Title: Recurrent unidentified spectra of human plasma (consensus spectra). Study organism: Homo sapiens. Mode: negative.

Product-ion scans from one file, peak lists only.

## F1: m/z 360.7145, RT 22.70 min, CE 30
78.9590:18  89.0243:12  126.9049:268  157.0116:14  203.9038:13  219.8985:11  248.1053:27  273.2225:12  299.2013:18  317.1760:36  317.2119:41  317.2477:28  343.1912:18  360.7143:999

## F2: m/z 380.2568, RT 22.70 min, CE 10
78.9588:6  380.2564:999

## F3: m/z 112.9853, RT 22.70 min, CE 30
68.9956:999

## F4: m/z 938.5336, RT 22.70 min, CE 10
112.9851:999  180.9724:391

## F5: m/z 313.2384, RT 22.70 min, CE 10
268.9828:23  313.2381:999

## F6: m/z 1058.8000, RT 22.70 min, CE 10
301.2386:999  302.2421:67  742.5389:42

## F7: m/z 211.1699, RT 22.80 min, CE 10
167.1437:6  211.1698:999

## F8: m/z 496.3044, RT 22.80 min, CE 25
224.0695:114  271.2278:999  272.2314:130

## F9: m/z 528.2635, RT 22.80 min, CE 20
96.9596:92  224.0692:30  225.0723:12  242.0797:16  253.2169:28  257.2272:13  258.2304:25  301.2169:102  302.2202:237  303.2335:122  304.2367:18  331.2643:13  448.3061:23  467.2967:14  478.2934:58  528.2630:999

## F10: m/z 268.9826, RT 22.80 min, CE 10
89.0237:6  118.9920:13  126.9044:12  200.8805:31  225.1855:12  246.9808:14  268.9827:999

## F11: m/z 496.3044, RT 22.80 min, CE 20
224.0690:103  271.2275:999  272.2309:145  496.3043:171

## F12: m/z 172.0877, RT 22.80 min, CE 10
156.0564:24  172.0876:999

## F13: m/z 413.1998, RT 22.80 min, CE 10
368.9761:7  413.1995:999

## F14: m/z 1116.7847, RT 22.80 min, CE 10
359.2220:999  360.2252:70

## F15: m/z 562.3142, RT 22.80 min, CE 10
502.2928:999  503.2962:175  562.3137:774

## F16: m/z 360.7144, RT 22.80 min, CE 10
157.0112:10  291.8832:12  360.7142:999

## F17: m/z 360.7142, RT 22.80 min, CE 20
126.9047:15  157.0113:9  203.9035:7  247.8935:9  291.8831:7  293.1732:19  299.2011:6  317.1769:14  317.2119:48  317.2462:9  332.2697:10  343.1917:9  360.7143:999

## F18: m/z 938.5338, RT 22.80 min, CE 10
112.9850:999  180.9722:367  445.2216:672  446.2253:47

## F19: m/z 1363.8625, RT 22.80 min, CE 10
112.9854:999  538.3144:51  606.3015:85

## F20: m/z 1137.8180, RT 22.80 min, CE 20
380.2568:999  381.2604:107

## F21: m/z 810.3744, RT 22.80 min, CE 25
231.0215:999  232.0251:83

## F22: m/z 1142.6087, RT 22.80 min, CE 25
231.0216:999  232.0249:68  233.0188:59  299.0091:273  317.0581:72  385.0457:102  385.1686:166

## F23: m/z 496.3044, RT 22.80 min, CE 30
224.0687:120  271.2273:999  272.2307:157

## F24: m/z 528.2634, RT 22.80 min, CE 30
96.9600:999  224.0697:80  253.2172:115  257.2275:40  258.2307:63  301.2172:123  302.2206:267  303.2329:116  448.3065:146  528.2634:515

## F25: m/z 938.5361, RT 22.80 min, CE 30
112.9872:999  180.9744:40  253.2183:56  444.2763:98  445.2240:916  446.2269:56

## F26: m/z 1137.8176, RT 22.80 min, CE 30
78.9589:717  380.2568:999  381.2600:123

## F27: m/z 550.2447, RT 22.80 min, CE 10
549.3038:7  549.4510:11  550.2440:999

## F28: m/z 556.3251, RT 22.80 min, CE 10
496.3036:999  497.3072:170  556.3242:917

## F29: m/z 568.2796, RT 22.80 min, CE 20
75.0091:21  392.2476:453  393.2509:52  508.3403:29  568.2790:999

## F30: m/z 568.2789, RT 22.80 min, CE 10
392.2475:8  396.1787:9  508.3391:9  568.2782:999

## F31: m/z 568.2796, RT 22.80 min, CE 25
392.2475:999  393.2509:116  568.2790:442

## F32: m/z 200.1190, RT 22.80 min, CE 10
199.1335:15  199.1700:7  200.1189:999

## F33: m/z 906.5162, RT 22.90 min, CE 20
413.1999:999  414.2033:136

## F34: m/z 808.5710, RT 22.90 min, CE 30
253.2174:117  315.2540:999  316.2574:115

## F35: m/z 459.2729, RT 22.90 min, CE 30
78.9593:35  152.9960:146  370.0149:52  391.2851:803  392.2885:152  413.2669:49  459.2724:999

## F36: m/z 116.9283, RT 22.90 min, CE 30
99.9255:939  116.9282:999

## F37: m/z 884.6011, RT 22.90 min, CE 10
478.2934:999  479.2969:126  884.6010:306

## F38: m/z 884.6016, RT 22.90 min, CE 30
224.0695:90  253.2174:999  254.2209:75  391.2853:751  392.2888:87  478.2937:429  479.2971:50

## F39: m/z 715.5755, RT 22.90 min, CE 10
112.9842:7  715.5749:999

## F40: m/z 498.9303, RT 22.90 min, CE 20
113.0238:7  152.9955:9  301.2169:7  303.2325:5  498.9296:999

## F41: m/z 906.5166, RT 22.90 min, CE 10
413.2006:999  414.2040:123  906.5155:310

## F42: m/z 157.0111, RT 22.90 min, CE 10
89.0239:999  157.0111:110

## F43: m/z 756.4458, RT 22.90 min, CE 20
263.1288:999  264.1321:97  478.2936:48

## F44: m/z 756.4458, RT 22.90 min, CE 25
113.0969:85  253.2172:54  263.1287:999  264.1320:98

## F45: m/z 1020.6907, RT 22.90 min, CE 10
263.1282:999  264.1316:64

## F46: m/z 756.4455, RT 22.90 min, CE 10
263.1284:999  264.1318:82  478.2932:107  756.4449:304

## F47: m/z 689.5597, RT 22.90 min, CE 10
102.9562:17  112.9853:14  170.9433:6  689.5589:999

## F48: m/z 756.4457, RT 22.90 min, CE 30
113.0969:288  121.0292:134  147.0085:42  147.0812:48  176.0840:74  219.1388:74  253.2172:125  263.1287:999  264.1321:100

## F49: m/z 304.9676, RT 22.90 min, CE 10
126.9045:18  174.9557:5  304.9675:999

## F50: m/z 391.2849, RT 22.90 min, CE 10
391.1767:7  391.2846:999

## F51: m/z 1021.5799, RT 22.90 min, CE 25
253.2188:42  448.3077:296  449.3113:43  478.2948:123  528.2642:999  529.2676:156

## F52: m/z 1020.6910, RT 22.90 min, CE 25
113.0968:123  121.0291:51  219.1388:43  263.1287:999  264.1320:68  279.2327:70

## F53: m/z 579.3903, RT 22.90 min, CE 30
78.9588:91  113.0969:198  121.0290:101  126.9047:87  152.9955:174  166.0869:48  176.0838:56  210.0767:57  219.1384:56  223.0011:144  241.0116:62  263.1286:751  264.1319:95  281.2480:156  283.2641:137  284.2672:44  297.0378:48  315.2537:999  316.2571:158  404.2472:143

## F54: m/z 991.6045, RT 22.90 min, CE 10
498.2881:999  499.2916:150  991.6034:63

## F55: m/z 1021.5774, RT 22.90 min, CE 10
367.1572:251  368.1612:51  459.2710:130  467.2950:59  478.2931:419  479.2962:99  526.3137:329  527.2586:132  527.3170:398  528.2613:999  528.2845:972  529.2661:122  529.2885:141  538.3137:267  539.3170:297  540.3185:85  1021.5775:743

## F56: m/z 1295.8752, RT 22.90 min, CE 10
478.2932:184  538.3143:999  539.3177:152  802.5590:215  803.5622:58

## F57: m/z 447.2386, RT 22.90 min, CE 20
75.0078:7  168.0423:14  174.9554:26  242.9430:26  402.9739:17  429.2280:6  447.2384:999

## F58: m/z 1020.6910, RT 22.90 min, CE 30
113.0969:399  121.0292:201  147.0085:59  147.0812:70  176.0840:102  219.1388:82  255.2328:53  263.1287:999  264.1321:70  279.2328:146

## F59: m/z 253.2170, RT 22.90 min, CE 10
209.1909:7  253.2169:999

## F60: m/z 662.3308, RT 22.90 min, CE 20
112.9855:46  268.0592:91  303.2328:184  500.2776:999  501.2809:194  602.3453:145  662.3299:415
